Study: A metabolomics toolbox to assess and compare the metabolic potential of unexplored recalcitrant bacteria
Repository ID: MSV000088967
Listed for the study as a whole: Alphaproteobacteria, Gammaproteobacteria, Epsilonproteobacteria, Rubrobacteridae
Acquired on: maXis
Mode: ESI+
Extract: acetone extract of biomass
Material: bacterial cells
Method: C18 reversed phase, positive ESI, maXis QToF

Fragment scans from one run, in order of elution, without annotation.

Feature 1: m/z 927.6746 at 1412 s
90.977  1% / 645.419  1%
727.496  1% / 927.673  100%

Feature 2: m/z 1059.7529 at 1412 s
777.498  2% / 778.499  1%
849.518  1% / 859.575  2%
860.573  1% / 1059.752  100%

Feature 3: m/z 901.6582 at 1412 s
226.952  3% / 899.621  6%
901.659  100%

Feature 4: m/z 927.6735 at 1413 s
645.417  1% / 927.674  100%

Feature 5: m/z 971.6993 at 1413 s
90.977  1% / 430.914  1%
689.443  1% / 771.525  1%
971.701  100%

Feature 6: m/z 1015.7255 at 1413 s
90.977  1% / 129.988  1%
226.951  1% / 733.469  1%
805.493  1% / 813.509  1%
815.549  1% / 1015.726  100%

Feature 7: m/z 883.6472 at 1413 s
226.952  1% / 813.507  1%
814.514  1% / 883.647  100%

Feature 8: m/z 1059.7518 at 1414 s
90.977  1% / 226.952  1%
777.496  2% / 778.500  2%
859.574  2% / 1059.752  100%

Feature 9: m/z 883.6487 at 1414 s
601.392  1% / 813.511  1%
814.514  1% / 883.648  100%

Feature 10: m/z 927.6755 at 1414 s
645.418  1% / 927.674  100%

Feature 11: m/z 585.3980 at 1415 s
583.515  1% / 585.398  100%

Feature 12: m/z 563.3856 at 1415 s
90.977  4% / 226.952  12%
362.927  1% / 561.399  2%
563.384  100%

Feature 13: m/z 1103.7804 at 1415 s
226.952  2% / 821.522  5%
822.525  2% / 903.597  3%
1103.779  100%

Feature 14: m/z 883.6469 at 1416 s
601.392  1% / 673.414  1%
813.510  1% / 883.649  100%

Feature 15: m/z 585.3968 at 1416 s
585.397  100%

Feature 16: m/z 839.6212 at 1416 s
90.977  2% / 158.965  1%
226.952  3% / 265.964  1%
294.939  1% / 362.926  3%
430.914  2% / 839.622  100%

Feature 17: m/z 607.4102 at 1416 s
90.976  1% / 129.988  2%
226.953  2% / 227.201  1%
265.963  4% / 309.281  1%
607.410  100%

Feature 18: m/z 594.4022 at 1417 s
593.382  2% / 594.403  100%

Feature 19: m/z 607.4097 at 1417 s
90.977  1% / 129.988  1%
226.951  1% / 227.201  1%
265.962  3% / 309.278  1%
607.410  100%

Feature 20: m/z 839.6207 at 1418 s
90.977  2% / 226.951  3%
362.927  2% / 430.913  1%
839.621  100%

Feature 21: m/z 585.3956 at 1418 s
585.397  100%

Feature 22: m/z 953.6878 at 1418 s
953.688  100%

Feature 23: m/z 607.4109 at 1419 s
90.977  1% / 129.988  1%
226.952  2% / 227.202  1%
265.963  3% / 309.280  1%
607.410  100%

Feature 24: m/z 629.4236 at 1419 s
309.277  1% / 594.401  1%
629.423  100%

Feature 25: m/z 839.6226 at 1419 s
90.977  4% / 226.952  5%
362.927  4% / 430.914  2%
775.531  1% / 839.621  100%

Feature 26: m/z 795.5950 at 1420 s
607.911  1% / 795.597  100%

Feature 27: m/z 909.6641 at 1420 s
90.977  7% / 226.952  4%
362.928  4% / 775.533  6%
909.663  100%

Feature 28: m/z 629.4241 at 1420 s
227.201  1% / 309.280  1%
629.425  100%

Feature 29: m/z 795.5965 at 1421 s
226.953  1% / 607.411  1%
795.596  100%

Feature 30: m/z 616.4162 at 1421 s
227.201  3% / 616.416  100%

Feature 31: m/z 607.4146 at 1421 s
90.977  2% / 129.988  1%
226.951  2% / 227.201  1%
265.964  5% / 607.411  100%

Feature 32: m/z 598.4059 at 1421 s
597.514  4% / 598.406  100%

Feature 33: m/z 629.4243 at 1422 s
227.202  2% / 228.203  1%
309.280  1% / 629.425  100%

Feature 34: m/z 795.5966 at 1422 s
629.424  1% / 795.598  100%

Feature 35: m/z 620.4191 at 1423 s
70.065  8% / 115.087  5%
351.303  3% / 369.312  3%
620.420  100%

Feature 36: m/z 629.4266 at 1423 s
227.201  2% / 309.279  1%
629.424  100%

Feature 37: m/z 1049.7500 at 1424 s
769.507  3% / 1049.747  100%

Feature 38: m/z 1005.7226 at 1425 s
1005.721  100%

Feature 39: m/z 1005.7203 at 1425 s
725.484  2% / 1005.721  100%

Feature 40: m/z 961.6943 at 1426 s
961.696  100%

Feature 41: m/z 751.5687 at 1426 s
226.952  3% / 651.438  8%
651.938  5% / 749.518  3%
751.569  100%

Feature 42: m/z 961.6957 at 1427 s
961.695  100%

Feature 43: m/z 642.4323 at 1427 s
255.233  2% / 639.934  2%
642.431  100%

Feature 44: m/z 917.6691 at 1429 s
917.667  100%

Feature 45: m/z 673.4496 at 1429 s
137.068  2% / 226.951  1%
227.201  2% / 265.961  2%
309.279  2% / 593.375  1%
593.878  1% / 601.375  1%
642.430  1% / 671.532  7%
673.449  100%

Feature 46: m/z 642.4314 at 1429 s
307.263  4% / 642.431  100%

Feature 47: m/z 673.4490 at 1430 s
137.068  2% / 226.952  1%
227.200  3% / 265.962  2%
309.278  1% / 593.375  2%
593.879  1% / 601.374  1%
601.875  1% / 642.432  1%
671.531  4% / 673.448  100%

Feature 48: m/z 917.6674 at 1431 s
917.667  100%

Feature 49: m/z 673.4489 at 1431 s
137.069  1% / 227.201  3%
265.962  1% / 271.152  1%
309.280  2% / 310.283  1%
593.378  1% / 593.878  1%
601.377  1% / 601.875  1%
671.533  3% / 673.450  100%

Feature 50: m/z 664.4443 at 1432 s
255.231  2% / 307.263  3%
661.946  3% / 664.445  100%

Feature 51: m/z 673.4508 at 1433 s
137.068  1% / 227.202  3%
228.205  1% / 265.962  1%
309.279  2% / 310.282  1%
593.380  1% / 593.877  1%
601.376  1% / 671.533  3%
673.450  100%

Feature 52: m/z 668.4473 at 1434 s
137.069  1% / 227.201  6%
228.203  1% / 307.264  2%
309.279  4% / 634.435  1%
665.948  1% / 668.448  100%

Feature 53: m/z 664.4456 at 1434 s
307.263  9% / 664.445  100%

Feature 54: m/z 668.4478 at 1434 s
137.069  1% / 227.201  3%
307.264  2% / 309.280  3%
634.434  1% / 634.940  1%
668.448  100%

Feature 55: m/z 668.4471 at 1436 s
95.086  1% / 227.200  1%
307.264  2% / 308.266  1%
634.432  1% / 634.933  1%
668.447  100%

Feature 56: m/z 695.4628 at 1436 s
70.065  2% / 110.096  1%
115.087  1% / 227.202  2%
228.203  1% / 309.278  2%
615.392  3% / 615.892  2%
616.394  1% / 623.390  2%
623.888  2% / 624.391  1%
637.551  1% / 693.484  1%
693.515  3% / 693.575  1%
695.463  100%

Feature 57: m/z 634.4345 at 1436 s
90.976  3% / 226.952  6%
632.455  2% / 634.434  100%

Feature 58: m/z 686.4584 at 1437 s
683.959  3% / 686.458  100%

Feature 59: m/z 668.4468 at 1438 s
307.263  2% / 634.434  1%
634.938  1% / 668.447  100%

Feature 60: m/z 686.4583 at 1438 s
307.263  5% / 683.958  4%
686.457  100%

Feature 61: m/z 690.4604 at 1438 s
227.201  14% / 228.204  2%
307.264  3% / 309.280  9%
310.282  2% / 656.445  4%
656.949  3% / 687.963  4%
690.460  100%

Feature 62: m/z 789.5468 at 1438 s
495.293  5% / 733.546  8%
787.518  14% / 788.020  18%
789.546  100%

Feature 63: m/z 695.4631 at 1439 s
70.065  1% / 227.200  3%
309.280  2% / 310.281  1%
615.387  1% / 637.551  1%
693.469  1% / 693.516  2%
695.464  100%

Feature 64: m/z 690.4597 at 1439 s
227.201  6% / 307.263  2%
309.279  4% / 656.449  3%
656.951  2% / 690.461  100%

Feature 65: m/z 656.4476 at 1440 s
580.370  2% / 654.430  2%
656.447  100%

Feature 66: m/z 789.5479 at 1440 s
733.546  9% / 734.550  6%
787.516  13% / 788.020  13%
789.548  100%

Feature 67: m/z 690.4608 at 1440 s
227.201  3% / 307.263  2%
308.268  1% / 309.281  2%
656.449  3% / 656.951  2%
657.452  1% / 690.461  100%

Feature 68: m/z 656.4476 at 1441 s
654.428  2% / 654.468  3%
656.447  100%

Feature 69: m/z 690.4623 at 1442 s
227.200  2% / 307.265  2%
309.279  1% / 656.448  2%
656.946  2% / 690.461  100%

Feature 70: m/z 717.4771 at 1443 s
70.065  2% / 227.201  5%
637.403  3% / 637.907  2%
645.399  2% / 663.568  6%
717.477  100%

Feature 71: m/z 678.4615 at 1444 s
610.377  2% / 646.437  2%
676.443  4% / 676.944  3%
678.461  100%

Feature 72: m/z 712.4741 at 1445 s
129.988  2% / 227.201  8%
309.279  4% / 678.462  6%
678.965  6% / 679.462  3%
709.976  3% / 712.475  100%

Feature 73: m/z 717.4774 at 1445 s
110.096  1% / 227.201  2%
309.280  2% / 310.281  1%
663.568  3% / 715.497  1%
717.477  100%

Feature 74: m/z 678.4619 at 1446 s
602.383  2% / 676.446  5%
676.945  2% / 678.461  100%
